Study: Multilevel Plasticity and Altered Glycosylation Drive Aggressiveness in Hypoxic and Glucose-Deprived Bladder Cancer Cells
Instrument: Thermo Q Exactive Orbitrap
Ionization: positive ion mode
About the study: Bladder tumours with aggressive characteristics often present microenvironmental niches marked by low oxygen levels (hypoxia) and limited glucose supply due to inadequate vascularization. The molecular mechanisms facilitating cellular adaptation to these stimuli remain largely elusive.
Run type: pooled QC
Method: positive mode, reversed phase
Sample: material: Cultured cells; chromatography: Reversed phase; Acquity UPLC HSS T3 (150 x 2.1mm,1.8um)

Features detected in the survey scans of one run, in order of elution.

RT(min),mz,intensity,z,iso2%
0.45,184.005,4.9e4,-,-
0.47,111.024,5.3e4,-,-
0.47,79.055,4.9e4,-,-
0.47,165.983,4.3e4,-,-
0.47,217.159,4.1e4,-,-
0.49,106.008,5.8e4,-,-
0.52,113.932,1.4e5,-,-
0.52,164.079,6.7e4,-,-
0.52,141.982,5.4e4,-,-
0.52,232.014,4.6e4,-,-
0.52,179.143,4.5e4,-,-
0.54,109.023,7.8e4,-,-
0.54,75.081,6.5e4,-,-
0.54,164.115,5.4e4,-,-
0.56,141.964,1.3e5,-,-
0.56,130.971,1.3e5,-,-
0.56,136.039,1.0e5,-,-
0.56,127.021,6.5e4,-,-
0.56,86.506,6.3e4,-,-
0.56,202.987,5.7e4,-,-
0.56,214.089,5.7e4,-,-
0.60,113.960,1.1e5,-,-
0.60,293.119,8.4e4,-,-
0.62,85.089,9.7e4,-,-
0.62,147.162,9.5e4,-,-
0.65,124.024,2.2e5,-,-
0.65,101.026,2.2e5,-,-
0.65,239.966,2.2e5,-,-
0.65,83.015,1.9e5,-,-
0.65,216.951,1.5e5,-,-
0.65,165.051,1.5e5,-,-
0.65,201.061,1.5e5,-,-
0.65,95.044,1.4e5,-,-
0.65,94.546,1.4e5,-,-
0.65,91.045,1.0e5,-,-
0.65,93.602,9.6e4,-,-
0.65,149.045,4.7e4,-,-
0.67,102.022,2.6e5,-,-
0.67,84.012,2.4e5,-,-
0.67,72.081,2.3e5,-,-
